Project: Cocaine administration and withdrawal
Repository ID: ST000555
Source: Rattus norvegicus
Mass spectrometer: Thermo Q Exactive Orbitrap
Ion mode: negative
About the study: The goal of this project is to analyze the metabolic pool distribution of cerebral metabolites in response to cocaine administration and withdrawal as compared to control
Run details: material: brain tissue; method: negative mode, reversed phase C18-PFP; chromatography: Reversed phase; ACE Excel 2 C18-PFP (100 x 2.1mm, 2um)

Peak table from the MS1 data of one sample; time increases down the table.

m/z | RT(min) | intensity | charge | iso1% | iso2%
831.5 | 5.51 | 1.7e5 | 1 | 70 | -
833.6 | 5.51 | 1.3e5 | 1 | 51 | -
889.2 | 5.51 | 7.7e4 | 1 | 60 | -
849.6 | 5.51 | 5.0e4 | - | - | -
450.3 | 5.51 | 5.0e5 | 1 | 29 | 4
888.5 | 5.51 | 5.5e4 | - | - | -
307.3 | 5.52 | 2.2e6 | 1 | 20 | 3
270.3 | 5.52 | 1.8e6 | - | - | -
205.2 | 5.52 | 9.6e5 | 1 | 16 | 1
876.3 | 5.52 | 9.1e4 | 1 | 84 | -
339.3 | 5.52 | 5.6e4 | - | - | -
576.7 | 5.52 | 5.4e4 | - | - | -
476.3 | 5.53 | 1.7e5 | 1 | 43 | -
357.3 | 5.54 | 1.9e5 | 1 | 26 | -
875.2 | 5.54 | 1.6e5 | - | - | -
295.3 | 5.55 | 1.4e6 | 1 | 23 | 4
500.3 | 5.56 | 3.7e5 | 1 | 24 | -
633.0 | 5.56 | 5.1e4 | - | - | -
318.5 | 5.58 | 3.0e7 | 1 | 21 | 2
317.6 | 5.58 | 9.0e6 | - | - | -
476.3 | 5.58 | 8.9e5 | 1 | 23 | 7
363.4 | 5.58 | 1.7e5 | - | - | -
645.6 | 5.58 | 6.2e4 | - | - | -
582.1 | 5.58 | 5.8e4 | - | - | -
634.0 | 5.58 | 5.3e4 | - | - | -
614.3 | 5.58 | 4.8e4 | - | - | -
637.5 | 5.59 | 2.0e6 | 1 | 30 | 7
316.6 | 5.59 | 9.8e5 | - | - | -
636.5 | 5.59 | 8.4e5 | - | - | -
364.2 | 5.59 | 5.2e5 | 1 | 19 | 4
635.7 | 5.59 | 3.8e5 | - | - | -
315.6 | 5.59 | 1.1e5 | - | - | -
559.6 | 5.59 | 1.1e5 | - | - | -
431.0 | 5.59 | 7.8e4 | - | - | -
650.6 | 5.59 | 6.6e4 | 1 | 42 | -
602.2 | 5.59 | 7.4e5 | 1 | 44 | 7
333.3 | 5.59 | 1.8e5 | - | - | -
874.8 | 5.59 | 1.3e5 | - | - | -
905.5 | 5.59 | 5.7e4 | 1 | 43 | -
353.4 | 5.59 | 5.3e4 | 1 | 31 | -
824.4 | 5.60 | 7.3e4 | - | - | -
850.6 | 5.60 | 5.5e4 | - | - | -
899.0 | 5.60 | 5.5e4 | - | - | -
283.3 | 5.61 | 5.6e7 | 1 | 18 | 2
567.0 | 5.61 | 1.2e7 | 1 | 12 | 4
329.0 | 5.61 | 6.2e5 | 1 | 20 | -
616.0 | 5.61 | 1.2e5 | 1 | 47 | -
445.4 | 5.61 | 1.1e5 | - | - | -
589.6 | 5.61 | 1.1e5 | 1 | 27 | -
629.1 | 5.61 | 8.2e4 | - | - | -
367.1 | 5.61 | 8.2e4 | 1 | 28 | 19
381.0 | 5.61 | 6.6e4 | - | - | -
606.7 | 5.61 | 6.3e4 | 1 | 54 | -
396.9 | 5.61 | 5.5e4 | - | - | -
863.2 | 5.61 | 6.6e4 | 1 | 20 | 23
687.3 | 5.61 | 4.7e4 | - | - | -
452.3 | 5.62 | 7.7e4 | - | - | -
873.7 | 5.62 | 7.2e4 | - | - | -
645.7 | 5.62 | 6.1e4 | - | - | -
517.5 | 5.62 | 5.8e4 | 1 | 37 | -
672.6 | 5.62 | 4.9e4 | - | - | -
889.2 | 5.63 | 6.3e4 | - | - | -
883.0 | 5.63 | 4.6e4 | 1 | 50 | -
861.2 | 5.64 | 1.2e5 | - | - | -
578.1 | 5.64 | 4.8e4 | 1 | 33 | -
359.3 | 5.65 | 4.9e4 | 1 | 28 | 17
309.3 | 5.65 | 1.8e6 | 1 | 24 | 4
855.5 | 5.65 | 7.8e4 | 1 | 54 | 29
363.2 | 5.66 | 1.4e5 | 1 | 25 | 4
275.3 | 5.66 | 8.2e4 | 1 | 28 | -
561.7 | 5.66 | 4.9e4 | - | - | -
478.3 | 5.67 | 5.3e5 | 1 | 29 | 5
295.3 | 5.67 | 5.9e4 | - | - | -
452.3 | 5.68 | 2.9e5 | 1 | 28 | 5
554.0 | 5.68 | 2.0e5 | 1 | 32 | 7
568.0 | 5.68 | 2.0e5 | 1 | 31 | 4
297.3 | 5.69 | 3.3e5 | 1 | 22 | -
831.6 | 5.72 | 9.8e4 | 1 | 59 | -
297.3 | 5.73 | 4.3e5 | 1 | 24 | 11
478.3 | 5.74 | 2.9e6 | 1 | 28 | 4
957.1 | 5.74 | 2.6e5 | 1 | 54 | 18
561.8 | 5.74 | 1.1e5 | 1 | 33 | -
979.4 | 5.74 | 8.5e4 | 1 | 31 | -
956.3 | 5.74 | 5.0e4 | - | - | -
584.0 | 5.75 | 5.9e4 | 1 | 35 | 12
860.7 | 5.75 | 5.0e4 | - | - | -
618.0 | 5.75 | 1.5e5 | 1 | 33 | 7
695.4 | 5.75 | 1.3e5 | 1 | 41 | 14
604.0 | 5.75 | 1.1e5 | 1 | 35 | 16
336.4 | 5.76 | 7.9e4 | 1 | 38 | -
345.3 | 5.77 | 2.4e5 | - | - | -
859.6 | 5.78 | 6.1e4 | - | - | -
594.0 | 5.78 | 1.9e5 | 1 | 31 | -
580.1 | 5.78 | 1.9e5 | 1 | 36 | 8
593.4 | 5.78 | 5.3e4 | - | - | -
389.2 | 5.79 | 8.0e5 | 1 | 23 | 6
283.3 | 5.79 | 4.0e5 | 1 | 24 | -
301.3 | 5.79 | 2.6e5 | 1 | 24 | -
418.6 | 5.79 | 1.4e5 | 1 | 30 | -
375.0 | 5.79 | 1.2e5 | 1 | 19 | -
407.0 | 5.79 | 9.5e4 | 1 | 31 | -
315.2 | 5.79 | 9.2e4 | - | - | -
535.6 | 5.79 | 5.3e4 | - | - | -
418.3 | 5.80 | 6.8e4 | - | - | -
419.0 | 5.80 | 5.7e4 | - | - | -
876.3 | 5.81 | 9.9e4 | - | - | -
350.4 | 5.83 | 1.1e5 | - | - | -
396.1 | 5.83 | 4.4e4 | - | - | -
277.3 | 5.84 | 6.6e5 | 1 | 19 | -
365.2 | 5.84 | 2.5e5 | 1 | 22 | -
394.8 | 5.84 | 2.4e5 | - | - | -
351.0 | 5.84 | 2.2e5 | 1 | 18 | -
259.3 | 5.84 | 1.8e5 | 1 | 22 | 4
861.3 | 5.84 | 1.3e5 | 1 | 65 | -
393.9 | 5.84 | 6.5e4 | - | - | -
857.6 | 5.84 | 6.4e4 | 1 | 51 | -
291.3 | 5.84 | 5.9e4 | 1 | 21 | -
314.2 | 5.85 | 9.6e4 | - | - | -
570.0 | 5.85 | 4.8e4 | 1 | 34 | -
874.8 | 5.85 | 1.1e5 | - | - | -
874.6 | 5.86 | 6.3e4 | - | - | -
888.4 | 5.87 | 4.7e4 | - | - | -
311.4 | 5.88 | 2.5e6 | 1 | 24 | 3
356.9 | 5.88 | 4.7e4 | 1 | 25 | -
400.9 | 5.90 | 4.9e4 | 1 | 19 | -
326.3 | 5.90 | 4.6e4 | - | - | -
883.1 | 5.90 | 4.5e4 | 1 | 38 | -
253.2 | 5.91 | 7.8e5 | 1 | 17 | -
370.8 | 5.91 | 3.0e5 | 1 | 18 | 6
326.9 | 5.91 | 2.6e5 | 1 | 15 | -
582.1 | 5.92 | 1.1e5 | 1 | 21 | -
337.4 | 5.93 | 8.1e4 | 1 | 25 | 17
596.1 | 5.93 | 8.0e4 | 1 | 36 | 10
648.7 | 5.93 | 6.3e4 | - | - | -
873.7 | 5.93 | 5.4e4 | - | - | -
863.3 | 5.93 | 5.9e4 | - | - | -
632.8 | 5.93 | 5.7e4 | - | - | -
415.2 | 5.95 | 2.1e5 | 1 | 26 | -
556.1 | 5.95 | 1.7e5 | 1 | 31 | 10
570.0 | 5.95 | 1.5e5 | 1 | 33 | 9
279.3 | 5.96 | 1.9e5 | - | - | -
480.4 | 5.96 | 4.1e5 | 1 | 36 | 6
367.4 | 5.96 | 9.4e4 | 1 | 33 | -
352.9 | 5.96 | 6.0e4 | - | - | -
965.8 | 5.98 | 1.2e5 | - | - | -
408.4 | 5.98 | 6.1e4 | - | - | -
391.2 | 5.99 | 8.6e5 | 1 | 26 | 6
303.3 | 5.99 | 8.1e5 | 1 | 20 | 3
285.3 | 5.99 | 6.0e5 | 1 | 27 | 3
377.0 | 5.99 | 3.1e5 | 1 | 20 | -
420.8 | 5.99 | 2.3e5 | 1 | 36 | 10
965.2 | 5.99 | 1.3e5 | 1 | 45 | -
317.2 | 5.99 | 1.1e5 | 1 | 21 | -
299.3 | 5.99 | 5.4e4 | 1 | 28 | -
420.6 | 6.00 | 3.0e5 | 1 | 27 | -
409.1 | 6.00 | 1.6e5 | 1 | 28 | 4
355.3 | 6.00 | 5.3e4 | 1 | 32 | 13
726.5 | 6.00 | 4.5e4 | 1 | 62 | -
979.3 | 6.01 | 6.9e4 | 1 | 51 | -
566.3 | 6.02 | 4.6e4 | 1 | 43 | -
582.1 | 6.02 | 4.2e5 | 1 | 29 | 9
596.0 | 6.02 | 3.7e5 | 1 | 26 | 8
665.8 | 6.02 | 4.8e4 | 1 | 60 | -
279.3 | 6.03 | 1.9e6 | 1 | 19 | -
396.7 | 6.03 | 8.0e5 | 1 | 24 | 6
352.9 | 6.03 | 6.0e5 | 1 | 23 | -
659.6 | 6.03 | 1.1e5 | 1 | 38 | 24
595.4 | 6.03 | 5.8e4 | - | - | -
395.5 | 6.04 | 1.2e5 | - | - | -
352.1 | 6.04 | 1.1e5 | - | - | -
370.9 | 6.04 | 4.5e4 | - | - | -
325.4 | 6.05 | 7.1e4 | - | - | -
807.5 | 6.07 | 2.0e5 | 1 | 43 | 13
782.0 | 6.07 | 5.1e4 | 1 | 25 | -
403.3 | 6.08 | 8.0e4 | - | - | -
634.9 | 6.08 | 5.1e4 | - | - | -
417.3 | 6.09 | 2.9e5 | 1 | 27 | 5
329.3 | 6.09 | 1.0e5 | - | - | -
446.6 | 6.09 | 7.1e4 | - | - | -
889.3 | 6.10 | 5.2e4 | - | - | -
888.3 | 6.13 | 5.1e4 | - | - | -
901.3 | 6.13 | 4.8e4 | - | - | -
936.1 | 6.16 | 5.8e4 | 1 | 35 | -
658.9 | 6.16 | 5.8e4 | - | - | -
925.2 | 6.16 | 1.7e5 | 1 | 33 | -
758.5 | 6.18 | 7.0e4 | - | - | -
759.6 | 6.18 | 6.0e4 | 1 | 61 | -
409.4 | 6.19 | 1.8e5 | 1 | 28 | 11
305.3 | 6.19 | 1.1e5 | 1 | 17 | 5
561.6 | 6.19 | 7.8e4 | - | - | -
863.6 | 6.20 | 1.1e5 | 1 | 36 | -
874.7 | 6.20 | 9.4e4 | - | - | -
716.6 | 6.20 | 4.8e4 | - | - | -
887.3 | 6.21 | 4.8e4 | - | - | -
687.6 | 6.22 | 1.1e5 | 1 | 48 | 11
821.6 | 6.23 | 1.0e5 | 1 | 42 | 16
833.5 | 6.23 | 6.0e4 | 1 | 60 | 22
281.3 | 6.24 | 1.7e5 | 1 | 20 | -
398.9 | 6.25 | 6.3e4 | 1 | 23 | -
400.9 | 6.28 | 4.7e4 | - | - | -
